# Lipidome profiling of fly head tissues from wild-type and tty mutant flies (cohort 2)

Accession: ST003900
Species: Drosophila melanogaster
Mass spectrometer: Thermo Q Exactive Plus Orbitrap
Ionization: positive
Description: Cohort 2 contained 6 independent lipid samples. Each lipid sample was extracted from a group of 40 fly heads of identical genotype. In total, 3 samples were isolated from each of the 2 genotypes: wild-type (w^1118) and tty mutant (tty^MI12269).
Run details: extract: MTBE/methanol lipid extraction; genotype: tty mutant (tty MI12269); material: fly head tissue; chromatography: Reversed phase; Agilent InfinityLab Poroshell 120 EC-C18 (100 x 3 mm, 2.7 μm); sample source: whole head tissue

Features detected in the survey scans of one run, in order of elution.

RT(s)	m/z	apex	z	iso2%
769	388.354	5.9e5	1	-
769	657.494	4.9e5	-	-
769	706.438	4.0e5	-	-
769	529.386	2.8e5	1	-
769	524.430	2.4e5	-	-
769	961.767	2.3e5	1	-
769	391.354	2.2e5	-	-
769	758.447	1.6e5	-	-
769	533.360	1.4e5	-	-
770	366.372	1.2e6	1	-
770	469.365	1.2e6	1	6
770	881.593	9.3e5	-	-
770	863.563	8.4e5	-	-
770	641.302	5.5e5	1	-
770	406.279	4.0e5	1	-
770	513.434	2.9e5	-	-
770	693.525	2.8e5	-	-
770	374.399	2.6e5	-	-
770	615.581	2.5e5	1	-
770	907.527	2.4e5	-	-
770	877.745	2.1e5	1	-
770	686.505	1.5e5	-	-
770	394.323	1.4e5	-	-
770	951.760	1.3e5	-	-
771	658.497	2.6e5	-	-
771	707.442	1.8e5	-	-
771	878.618	1.4e5	-	-
771	521.360	1.3e6	1	-
771	603.534	1.2e6	1	12
771	885.545	1.2e6	1	15
771	512.430	7.7e5	-	-
771	430.375	6.1e5	1	-
771	714.496	5.1e5	-	-
771	570.508	4.9e5	1	-
771	833.510	4.5e5	-	-
771	864.566	4.2e5	1	-
771	741.525	3.9e5	2	-
771	882.596	3.0e5	1	-
771	835.525	2.9e5	-	-
771	740.012	2.7e5	-	-
771	674.556	2.2e5	1	-
771	686.462	2.1e5	-	-
771	665.483	2.0e5	-	-
771	734.549	2.0e5	-	-
771	793.517	1.5e5	-	-
771	894.136	1.4e5	-	-
771	411.430	1.4e5	-	-
772	792.006	1.7e5	2	-
772	742.537	1.1e6	1	10
772	696.539	9.4e5	-	-
772	987.782	7.3e5	1	28
772	483.404	7.2e5	1	-
772	736.531	7.0e5	-	-
772	692.521	5.4e5	-	-
772	764.518	4.3e5	-	-
772	679.538	3.8e5	-	-
772	536.612	2.9e5	-	-
772	837.496	2.7e5	-	-
772	718.488	2.1e5	2	-
772	492.440	2.1e5	-	-
772	812.957	1.6e5	-	-
772	556.493	1.4e5	-	-
772	765.020	1.3e5	-	-
773	427.378	5.2e5	-	-
773	444.404	4.6e5	-	-
773	834.522	4.6e5	-	-
773	769.496	3.7e5	-	-
773	832.506	9.5e5	-	-
773	811.953	3.8e5	2	-
773	783.562	3.7e5	-	-
773	514.482	2.2e5	-	-
773	754.023	1.9e5	-	-
773	384.745	1.6e5	2	-
773	700.431	1.5e5	-	-
774	528.462	1.1e6	1	-
774	536.503	9.1e5	1	8
774	462.146	1.8e5	-	-
774	668.618	1.7e5	-	-
774	782.023	1.4e5	-	-
774	449.359	5.3e5	-	-
774	737.535	2.8e5	-	-
774	818.507	2.0e5	-	-
774	428.381	1.6e5	-	-
774	516.462	1.6e5	-	-
774	587.389	1.6e5	-	-
774	803.503	1.3e5	-	-
775	753.020	7.6e5	-	-
775	697.542	3.8e5	-	-
775	778.028	3.0e5	-	-
775	792.573	3.0e5	-	-
775	793.014	2.6e5	-	-
775	670.497	1.6e5	-	-
775	729.022	1.6e5	-	-
775	584.560	1.6e5	-	-
775	477.393	1.4e5	-	-
775	797.529	1.4e5	-	-
775	508.395	1.4e5	-	-
775	453.393	5.9e5	1	-
775	975.782	2.0e5	1	-
775	528.498	1.9e5	1	-
775	822.944	1.6e5	2	-
776	768.493	8.8e5	-	-
776	526.482	1.7e5	-	-
776	826.498	1.5e5	-	-
776	647.511	1.3e6	1	-
776	699.503	1.1e6	-	-
776	638.607	5.2e5	1	-
776	740.564	4.3e5	1	-
776	669.494	3.4e5	-	-
776	509.360	2.0e5	-	-
776	722.472	1.8e5	1	-
776	656.908	1.5e5	-	-
776	445.407	1.3e5	-	-
777	718.581	5.9e5	-	-
777	701.494	3.4e5	-	-
777	775.595	1.9e5	-	-
777	731.998	1.8e5	-	-
777	746.613	1.7e5	-	-
777	793.577	1.6e5	-	-
777	471.404	1.6e5	-	-
777	450.363	1.4e5	-	-
777	804.540	5.4e5	1	-
777	742.488	1.7e5	-	-
778	683.499	3.4e5	-	-
778	776.462	2.2e5	-	-
778	686.556	2.1e5	1	-
778	703.475	1.9e5	-	-
778	704.565	1.6e5	-	-
778	769.555	1.3e5	-	-
779	700.490	7.5e5	-	-
779	691.499	5.6e5	1	-
779	732.453	4.9e5	-	-
779	726.446	2.9e5	-	-
779	650.474	2.5e5	-	-
779	825.610	1.6e5	-	-
779	508.472	1.6e5	-	-
779	726.547	1.6e5	-	-
779	598.939	1.3e5	-	-
779	750.450	3.1e5	2	-
779	547.457	1.9e5	-	-
779	783.472	1.8e5	-	-
779	377.320	1.5e5	-	-
779	745.506	1.4e5	-	-
779	872.123	1.4e5	-	-
780	641.500	3.8e5	1	-
780	719.585	2.2e5	-	-
780	765.525	7.3e5	2	-
780	700.507	4.6e5	-	-
780	768.551	3.1e5	-	-
780	862.624	2.8e5	-	-
780	733.458	2.2e5	-	-
780	721.541	2.2e5	-	-
780	560.501	2.1e5	-	-
780	770.012	1.7e5	-	-
780	759.526	1.5e5	-	-
780	763.497	1.4e5	-	-
780	728.295	1.4e5	-	-
780	781.003	1.4e5	-	-
780	757.005	1.3e5	-	-
781	755.037	3.4e5	1	-
781	547.471	2.3e5	-	-
781	530.441	2.1e5	1	-
781	789.610	1.8e5	-	-
781	884.605	1.6e5	-	-
781	1109.770	1.3e5	-	-
782	795.512	5.1e5	1	-
782	861.542	3.2e5	1	-
782	470.331	3.0e5	-	-
782	397.753	1.7e5	-	-
782	755.495	1.6e5	2	-
782	863.626	1.5e5	-	-
782	534.451	6.7e5	1	-
782	554.514	5.1e5	-	-
782	782.470	4.1e5	-	-
782	755.525	4.0e5	-	-
782	548.466	3.5e5	1	-
782	681.548	2.4e5	-	-
782	699.475	2.2e5	-	-
782	791.035	1.9e5	-	-
782	426.365	1.7e5	-	-
782	814.605	1.7e5	-	-
782	776.598	1.5e5	-	-
783	490.461	2.0e5	-	-
783	843.657	1.5e5	-	-
783	356.279	1.5e5	-	-
783	710.415	2.3e5	2	-
783	744.504	2.2e5	2	-
783	596.524	1.5e5	-	-
783	561.504	1.4e5	-	-
783	727.449	1.3e5	-	-
783	760.028	1.3e5	-	-
784	794.508	1.1e6	-	-
784	469.328	9.3e5	-	-
784	680.544	5.6e5	-	-
784	860.537	5.6e5	-	-
784	720.540	5.3e5	-	-
784	814.558	3.3e5	-	-
784	815.601	1.8e5	-	-
784	649.527	1.8e5	1	-
784	913.589	1.5e5	-	-
784	760.564	3.3e5	-	-
784	554.477	3.2e5	1	-
784	533.408	3.1e5	-	-
784	543.401	2.7e5	-	-
784	540.535	1.9e5	-	-
784	703.538	1.7e5	-	-
784	518.492	1.7e5	1	-
784	1156.809	1.5e5	2	-
784	769.510	1.5e5	-	-
785	547.375	4.3e5	-	-
785	779.036	7.9e5	-	-
785	425.362	5.1e5	-	-
785	679.538	3.7e5	-	-
785	538.446	3.3e5	-	-
785	886.398	2.4e5	-	-
785	555.517	2.0e5	-	-
785	685.527	1.4e5	-	-
786	767.538	7.6e5	2	-
786	759.472	3.5e5	-	-
786	509.419	3.5e5	1	-
786	486.355	1.9e5	-	-
786	544.405	1.4e5	-	-
786	772.533	1.4e5	2	-
787	891.354	3.3e5	1	-
787	742.581	2.4e5	-	-
787	956.476	2.0e5	-	-
787	815.561	1.8e5	-	-
787	951.675	1.4e5	2	-
787	491.409	1.1e6	-	-
787	515.449	1.0e6	1	-
787	708.544	8.7e5	-	-
787	746.558	7.5e5	-	-
787	758.470	5.5e5	-	-
787	435.344	2.9e5	-	-
787	758.013	2.6e5	-	-
787	689.558	2.5e5	1	-
787	887.402	1.7e5	-	-
787	548.379	1.5e5	-	-
787	764.562	1.4e5	-	-
788	791.542	4.7e5	-	-
788	752.462	4.5e5	-	-
788	870.375	3.5e5	-	-
788	768.541	2.0e5	-	-
788	542.477	1.7e5	-	-
788	705.490	3.8e5	-	-
789	685.515	9.9e5	1	-
789	479.409	9.5e5	1	-
789	379.335	9.3e5	-	-
789	516.425	4.3e5	1	-
789	598.451	1.7e5	-	-
789	1004.816	1.6e5	-	-
789	652.346	1.5e5	-	-
789	743.586	1.3e5	-	-
789	792.044	5.9e5	-	-
789	520.508	4.6e5	-	-
789	805.051	4.6e5	-	-
789	886.553	3.3e5	1	-
789	397.346	2.5e5	-	-
789	497.419	2.4e5	1	-
789	535.375	1.8e5	-	-
790	760.627	8.3e5	1	-
790	430.388	3.6e5	1	-
790	521.381	1.8e5	-	-
790	709.547	1.6e5	-	-
790	794.561	1.5e5	-	-
790	781.510	1.4e5	-	-
790	820.523	7.8e5	-	-
790	992.816	5.3e5	-	-
790	869.371	4.6e5	-	-
790	492.412	3.6e5	-	-
790	781.053	3.6e5	-	-
790	573.487	3.3e5	-	-
790	801.609	3.0e5	-	-
790	771.020	2.6e5	-	-
790	1003.813	2.4e5	-	-
790	1015.813	2.2e5	1	-
790	816.628	2.2e5	-	-
790	792.564	1.8e5	-	-
790	692.541	1.5e5	-	-
791	557.417	3.4e5	-	-
791	794.060	3.4e5	-	-
791	682.560	3.2e5	-	-
791	756.045	2.6e5	-	-
791	753.465	1.9e5	-	-
791	521.511	1.7e5	-	-
792	651.343	5.7e5	-	-
792	380.338	3.5e5	-	-
792	767.036	2.5e5	-	-
792	991.813	7.5e5	-	-
792	780.044	5.0e5	-	-
792	821.527	3.5e5	1	-
792	840.621	1.7e5	-	-
792	589.404	1.6e5	-	-
792	747.562	1.6e5	-	-
792	573.527	1.4e5	-	-
793	552.461	8.7e5	1	-
793	791.561	8.4e5	-	-
793	510.487	8.3e5	-	-
793	740.652	7.7e5	1	-
793	523.375	7.5e5	1	-
793	486.423	5.8e5	-	-
793	786.580	4.7e5	-	-
793	686.473	3.2e5	1	-
793	737.640	3.1e5	-	-
793	771.512	2.9e5	-	-
793	812.540	2.7e5	-	-
793	815.626	2.6e5	-	-
793	699.484	2.5e5	-	-
793	691.537	2.5e5	-	-
793	837.541	2.1e5	-	-
793	755.036	2.1e5	-	-
793	993.820	2.0e5	-	-
793	745.511	1.9e5	2	-
793	558.420	1.8e5	-	-
793	770.539	1.8e5	-	-
793	764.542	1.6e5	-	-
793	520.494	1.3e5	-	-
793	555.888	1.3e5	-	-
793	530.477	5.6e5	1	61
793	1135.716	1.4e5	-	-
793	493.480	1.4e5	-	-
793	656.298	1.3e5	-	-
794	744.045	3.4e5	-	-
794	492.477	2.2e5	-	-
794	504.452	1.3e6	1	-
794	784.484	4.8e5	-	-
794	724.488	4.0e5	1	-
794	748.631	1.9e5	-	-
795	769.053	4.8e5	-	-
795	836.537	3.8e5	-	-
795	325.309	1.3e5	-	-
795	572.524	3.8e5	-	-
795	790.604	1.5e5	-	-
795	792.564	1.3e5	-	-
796	673.526	7.7e5	-	-
796	827.625	4.4e5	-	-
796	772.574	3.3e5	1	-
796	744.534	3.0e5	-	-
796	544.456	2.9e5	-	-
796	785.488	2.3e5	-	-
796	724.526	1.9e5	-	-
796	600.483	1.8e5	-	-
796	599.474	1.8e5	-	-
796	642.478	1.7e5	-	-
796	1178.758	1.5e5	-	-
796	770.508	5.3e5	-	-
796	778.477	5.1e5	-	-
796	599.503	4.2e5	1	-
796	769.536	3.5e5	-	-
796	487.377	2.9e5	-	-
796	765.512	2.8e5	-	-
796	820.660	1.4e5	-	-
796	487.426	1.3e5	-	-
797	666.496	2.7e5	-	-
797	813.543	1.6e5	-	-
797	574.475	1.5e5	-	-
797	674.530	3.7e5	-	-
797	534.487	1.8e5	-	-
798	647.261	6.5e5	-	-
798	730.582	5.5e5	1	-
798	666.638	3.6e5	-	-
798	1017.828	3.2e5	1	-
798	599.487	3.1e5	-	-
798	511.491	3.0e5	-	-
798	828.629	2.6e5	-	-
798	546.420	2.1e5	-	-
798	752.563	2.1e5	-	-
798	573.472	1.8e5	-	-
798	520.486	1.7e5	-	-
798	819.657	1.6e5	-	-
798	643.296	6.6e5	-	-
798	662.231	3.6e5	-	-
798	833.673	1.7e5	-	-
798	748.023	1.4e5	-	-
798	648.253	1.3e5	-	-
799	549.391	5.2e5	-	-
799	750.503	2.4e5	-	-
799	779.481	2.3e5	-	-
799	552.534	1.9e5	-	-
800	549.487	7.9e5	1	-
800	545.417	5.7e5	-	-
800	792.548	5.7e5	-	-
800	777.609	4.1e5	-	-
800	816.574	4.0e5	1	33
800	841.641	3.9e5	1	-
800	352.238	3.7e5	-	-
800	782.059	2.9e5	-	-
800	550.476	2.3e5	-	-
800	599.476	1.9e5	-	-
800	667.642	1.9e5	-	-
800	699.543	1.8e5	-	-
800	759.020	1.7e5	-	-
800	757.054	4.5e5	-	-
800	685.526	4.3e5	1	-
800	796.582	3.8e5	-	-
800	734.469	3.6e5	-	-
800	728.462	3.3e5	1	-
800	549.473	3.1e5	-	-
800	725.573	2.4e5	-	-
800	793.052	2.2e5	-	-
